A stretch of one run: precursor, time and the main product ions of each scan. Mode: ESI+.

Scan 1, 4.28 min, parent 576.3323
{"mz_array": [462.267, 337.247, 463.266, 338.258, 126.023, 208.067, 319.239, 227.145, 213.159, 209.132, 464.266, 462.190, 199.152, 480.278, 145.102, 159.116, 241.197, 227.178, 288.123, 352.160, 185.134, 229.155],
 "intensity_array": [100, 43, 25, 22, 19, 16, 15, 15, 10, 10, 10, 9, 8, 8, 7, 7, 6, 6, 6, 6, 5, 5]}

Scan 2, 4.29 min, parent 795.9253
{"mz_array": [462.267, 538.281, 480.274, 463.268, 560.260, 337.249, 520.269, 498.291, 539.283, 481.271, 500.212, 413.264, 464.265, 561.270, 502.255, 516.290, 499.287, 319.239, 540.281, 482.280, 338.262, 521.261],
 "intensity_array": [100, 63, 34, 26, 21, 18, 16, 16, 14, 11, 10, 10, 9, 8, 7, 6, 6, 6, 5, 5, 4, 4]}

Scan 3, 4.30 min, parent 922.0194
{"mz_array": [922.010, 789.967, 462.232, 462.265, 453.892, 337.247, 480.278, 481.258, 403.161, 790.022, 195.047, 562.271, 191.044, 500.170, 539.295, 584.252, 209.132, 784.320],
 "intensity_array": [100, 12, 10, 9, 6, 6, 5, 5, 5, 4, 4, 4, 3, 3, 3, 3, 3, 3]}

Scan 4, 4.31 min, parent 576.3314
{"mz_array": [462.264, 463.272, 337.250, 554.246, 319.244, 208.055, 337.203, 227.145, 555.256, 213.164, 159.118, 338.251, 536.239, 185.133, 255.215, 209.136, 241.151, 480.275, 199.143, 300.126, 209.070, 464.261],
 "intensity_array": [100, 36, 35, 24, 24, 21, 15, 15, 15, 15, 12, 10, 10, 10, 9, 9, 9, 9, 9, 8, 8, 8]}

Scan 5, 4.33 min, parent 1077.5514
{"mz_array": [462.266, 480.274, 498.288, 463.266, 560.260, 481.282, 538.284, 337.252, 516.294, 561.274, 539.289, 464.265, 520.265, 499.283, 500.278, 482.275, 465.257, 338.250, 540.272, 478.265, 352.161, 502.270],
 "intensity_array": [100, 51, 34, 28, 27, 19, 19, 17, 13, 12, 10, 9, 8, 6, 4, 4, 4, 4, 3, 3, 3, 3]}

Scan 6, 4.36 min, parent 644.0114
{"mz_array": [554.240, 148.002, 520.239, 555.245, 486.274, 572.258, 502.220, 462.278, 521.252, 119.089, 572.208, 477.180, 337.252, 572.178, 398.154, 297.208, 564.312, 336.135, 464.288, 554.116, 546.343, 563.161],
 "intensity_array": [100, 27, 22, 19, 14, 14, 12, 11, 9, 9, 9, 7, 7, 7, 7, 7, 7, 7, 7, 6, 6, 6]}

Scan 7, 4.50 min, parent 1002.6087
{"mz_array": [464.281, 465.285, 482.292, 466.283, 483.295, 500.303, 339.267, 467.285, 484.293, 201.164, 208.064, 999.602, 501.307],
 "intensity_array": [100, 33, 14, 10, 5, 3, 2, 2, 1, 1, 1, 1, 1]}

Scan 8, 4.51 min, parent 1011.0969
{"mz_array": [464.281, 522.286, 482.293, 465.285, 523.290, 483.295, 500.299, 466.284, 999.609, 504.276, 524.288, 480.280, 462.265, 498.288, 1000.608, 486.269, 501.304, 484.297, 1001.608, 516.302, 505.284, 482.178],
 "intensity_array": [100, 96, 41, 30, 29, 14, 14, 11, 10, 10, 10, 8, 7, 6, 6, 5, 5, 4, 4, 4, 3, 2]}

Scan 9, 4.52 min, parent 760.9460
{"mz_array": [464.281, 522.285, 465.285, 504.276, 486.265, 523.289, 482.290, 466.282, 505.272, 487.271, 524.289, 483.295, 148.005, 462.268, 201.162, 339.267, 488.267, 500.304, 506.273, 208.064, 467.280, 215.178],
 "intensity_array": [100, 60, 34, 23, 22, 18, 15, 11, 7, 7, 5, 4, 3, 3, 3, 3, 2, 2, 2, 2, 2, 1]}

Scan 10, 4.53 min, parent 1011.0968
{"mz_array": [464.281, 522.285, 482.292, 465.286, 523.286, 500.305, 483.298, 466.281, 524.290, 504.276, 999.604, 462.263, 1000.608, 480.274, 498.287, 501.304, 516.301, 486.260, 505.283, 484.288, 1001.616, 463.274],
 "intensity_array": [100, 92, 39, 31, 26, 18, 13, 10, 9, 9, 7, 7, 6, 5, 5, 4, 4, 3, 3, 3, 3, 2]}

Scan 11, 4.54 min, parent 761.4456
{"mz_array": [464.282, 522.284, 465.284, 504.276, 486.263, 523.288, 482.292, 466.283, 505.278, 524.289, 487.269, 483.291, 148.004, 339.267, 462.266, 523.219, 500.300, 208.063, 201.166, 525.296, 506.278, 488.257],
 "intensity_array": [100, 64, 36, 31, 24, 21, 16, 10, 10, 8, 7, 6, 4, 4, 3, 3, 2, 2, 2, 2, 2, 2]}

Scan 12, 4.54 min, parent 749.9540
{"mz_array": [464.281, 465.284, 482.292, 466.282, 339.266, 483.297, 500.299, 467.286, 208.065, 201.164, 215.180, 175.150, 484.293],
 "intensity_array": [100, 31, 11, 9, 4, 3, 2, 2, 2, 2, 1, 1, 1]}

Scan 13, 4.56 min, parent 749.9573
{"mz_array": [464.281, 465.285, 482.291, 466.282, 483.297, 339.265, 500.304, 201.163, 467.284, 208.063, 126.022, 215.180, 340.273, 354.170, 484.295, 175.148],
 "intensity_array": [100, 29, 10, 8, 3, 3, 2, 2, 2, 2, 2, 1, 1, 1, 1, 1]}

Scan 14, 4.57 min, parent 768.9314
{"mz_array": [464.281, 465.285, 522.286, 504.276, 466.283, 486.264, 523.290, 482.296, 339.267, 502.234, 208.066, 483.298, 340.277, 544.270, 505.274, 269.121, 524.290, 201.163, 465.171, 500.306, 487.259, 354.170],
 "intensity_array": [100, 35, 27, 12, 10, 9, 9, 8, 7, 5, 5, 4, 3, 3, 3, 2, 2, 2, 2, 2, 2, 2]}

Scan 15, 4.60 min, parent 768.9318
{"mz_array": [464.281, 465.285, 522.283, 504.270, 486.264, 466.280, 523.281, 482.297, 502.233, 339.269, 464.187, 544.261, 505.277, 201.161, 483.303, 462.267, 126.022, 208.066, 487.273, 467.283, 269.129, 524.284],
 "intensity_array": [100, 31, 27, 13, 11, 8, 8, 8, 8, 5, 5, 4, 4, 4, 3, 3, 3, 3, 3, 3, 2, 2]}

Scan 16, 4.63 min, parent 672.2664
{"mz_array": [464.281, 649.176, 465.280, 359.109, 325.096, 256.002, 651.187, 339.270, 360.106, 422.107, 258.004, 466.279, 339.097, 650.193, 394.182, 126.023, 201.168, 376.174, 338.102, 652.199, 215.179, 326.096],
 "intensity_array": [100, 21, 19, 18, 17, 17, 13, 12, 12, 12, 11, 10, 10, 10, 10, 9, 8, 8, 7, 6, 6, 6]}

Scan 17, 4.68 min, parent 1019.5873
{"mz_array": [522.286, 464.280, 482.290, 523.290, 465.285, 500.300, 462.263, 480.280, 498.288, 483.299, 504.273, 524.289, 501.306, 516.303, 499.296, 481.283, 999.601, 463.266, 544.266, 466.274, 538.275, 1000.615],
 "intensity_array": [100, 84, 34, 28, 27, 15, 13, 13, 12, 9, 9, 7, 7, 6, 6, 6, 5, 5, 5, 5, 4, 3]}

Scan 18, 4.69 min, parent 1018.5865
{"mz_array": [522.284, 464.280, 482.291, 465.286, 462.267, 523.289, 480.276, 500.300, 498.288, 463.270, 516.302, 504.278, 483.295, 466.285, 499.291, 481.285, 538.277, 544.264, 524.294, 501.299, 1015.596, 999.607],
 "intensity_array": [100, 94, 39, 27, 26, 22, 21, 17, 17, 11, 11, 11, 10, 8, 6, 6, 5, 5, 5, 5, 4, 4]}

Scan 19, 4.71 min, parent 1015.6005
{"mz_array": [464.281, 462.268, 465.286, 522.286, 480.277, 463.268, 482.290, 498.285, 523.286, 466.284, 481.285, 500.310, 337.256, 464.194, 486.265, 504.279, 516.295, 339.276, 499.295, 483.292, 487.267, 524.293],
 "intensity_array": [100, 60, 34, 23, 19, 18, 15, 12, 8, 8, 8, 8, 7, 7, 6, 5, 4, 4, 4, 3, 3, 3]}

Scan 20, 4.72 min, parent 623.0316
{"mz_array": [540.006, 623.031, 477.990, 558.018, 475.993, 455.988, 393.970, 415.971, 413.978, 331.953, 541.010, 351.960, 457.981, 289.945, 353.957, 478.990, 287.946, 290.929, 395.965, 125.993, 352.946, 373.966],
 "intensity_array": [100, 87, 43, 36, 25, 21, 20, 16, 16, 15, 12, 10, 8, 7, 6, 6, 6, 5, 5, 5, 4, 4]}

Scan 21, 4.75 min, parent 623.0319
{"mz_array": [623.031, 540.005, 477.988, 558.017, 475.994, 393.970, 455.989, 415.972, 331.954, 413.975, 541.008, 289.942, 457.984, 351.959, 269.935, 478.987, 290.925, 287.946, 291.937, 353.955, 333.951, 204.973],
 "intensity_array": [100, 90, 39, 33, 25, 25, 19, 17, 14, 13, 12, 10, 8, 8, 6, 5, 5, 5, 5, 5, 5, 4]}

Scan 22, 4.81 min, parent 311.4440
{"mz_array": [185.098, 189.077, 256.003, 158.977, 203.094, 188.087, 258.000, 126.025, 160.973, 215.092, 289.136, 186.973, 159.069, 187.064, 95.061, 186.100, 174.089, 188.967, 182.087, 280.135, 229.107, 197.094],
 "intensity_array": [100, 72, 67, 62, 52, 52, 49, 46, 38, 35, 29, 17, 17, 16, 15, 15, 14, 13, 12, 12, 12, 12]}

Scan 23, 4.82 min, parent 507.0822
{"mz_array": [256.003, 258.000, 148.076, 160.076, 176.071, 178.085, 206.080, 194.082, 507.084, 165.079, 148.004, 158.977, 222.074, 166.052, 257.002, 147.069, 433.083, 186.974, 234.072, 224.094, 435.076, 479.086],
 "intensity_array": [100, 54, 23, 23, 23, 22, 16, 16, 15, 13, 12, 12, 11, 11, 10, 9, 9, 9, 8, 7, 6, 5]}

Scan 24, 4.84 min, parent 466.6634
{"mz_array": [256.003, 257.999, 185.098, 393.177, 126.021, 203.092, 158.977, 280.132, 201.163, 464.278, 257.006, 208.064, 186.974, 215.093, 215.180, 449.244, 289.140, 375.174, 188.964, 274.138, 336.141, 137.097],
 "intensity_array": [100, 57, 25, 24, 19, 15, 14, 14, 14, 14, 12, 12, 12, 11, 11, 11, 11, 9, 9, 7, 7, 7]}

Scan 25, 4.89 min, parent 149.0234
{"mz_array": [121.030, 149.021, 122.031, 111.046, 122.013, 123.037, 120.975, 109.017],
 "intensity_array": [100, 89, 11, 9, 4, 3, 2, 2]}

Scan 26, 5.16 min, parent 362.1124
{"mz_array": [220.097, 256.003, 258.001, 190.085, 231.126, 158.979, 202.085, 177.078, 203.095, 231.087, 147.068, 174.088, 160.973, 204.101, 164.070, 285.137, 221.095, 257.008, 146.061, 189.060, 257.133, 134.062],
 "intensity_array": [100, 54, 30, 27, 27, 25, 22, 21, 18, 18, 18, 17, 12, 11, 10, 10, 10, 9, 8, 8, 8, 7]}

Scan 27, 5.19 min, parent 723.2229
{"mz_array": [220.098, 475.095, 723.227, 705.219, 477.090, 707.209, 394.180, 303.138, 256.006, 164.070, 174.091, 476.097, 257.141, 192.103, 708.212, 190.087, 258.007, 706.229, 478.101, 261.138, 468.227, 202.087],
 "intensity_array": [100, 75, 73, 43, 43, 34, 29, 24, 20, 18, 16, 15, 15, 14, 13, 12, 10, 10, 10, 10, 9, 8]}

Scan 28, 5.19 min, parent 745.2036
{"mz_array": [745.207, 473.278, 295.009, 544.257, 473.320, 326.313, 362.170, 415.172, 437.199, 728.306, 124.076],
 "intensity_array": [100, 4, 4, 3, 3, 3, 3, 3, 3, 3, 3]}

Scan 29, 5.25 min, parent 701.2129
{"mz_array": [701.215, 389.180, 184.074, 390.178, 420.160, 389.105, 644.005, 144.043, 258.998, 584.314, 164.920, 254.101, 257.999, 439.327, 646.094, 401.344, 557.235, 575.264, 249.205],
 "intensity_array": [100, 55, 34, 11, 7, 5, 5, 5, 4, 4, 4, 4, 3, 3, 3, 3, 3, 3, 3]}

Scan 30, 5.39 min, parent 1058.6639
{"mz_array": [506.328, 507.333, 459.341, 539.299, 441.332, 524.338, 508.327, 460.343, 504.309, 442.332, 540.306, 481.298, 463.285, 525.344, 564.333, 505.316, 542.351, 381.313, 201.163, 541.302, 509.334, 482.308],
 "intensity_array": [100, 33, 20, 14, 12, 11, 9, 7, 6, 5, 5, 4, 3, 3, 2, 2, 2, 2, 2, 2, 1, 1]}

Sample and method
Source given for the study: animalia
MS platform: maXis
Preparation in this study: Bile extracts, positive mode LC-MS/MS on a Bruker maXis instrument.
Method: positive mode LC-MS/MS, maXis
Material: bile
Project: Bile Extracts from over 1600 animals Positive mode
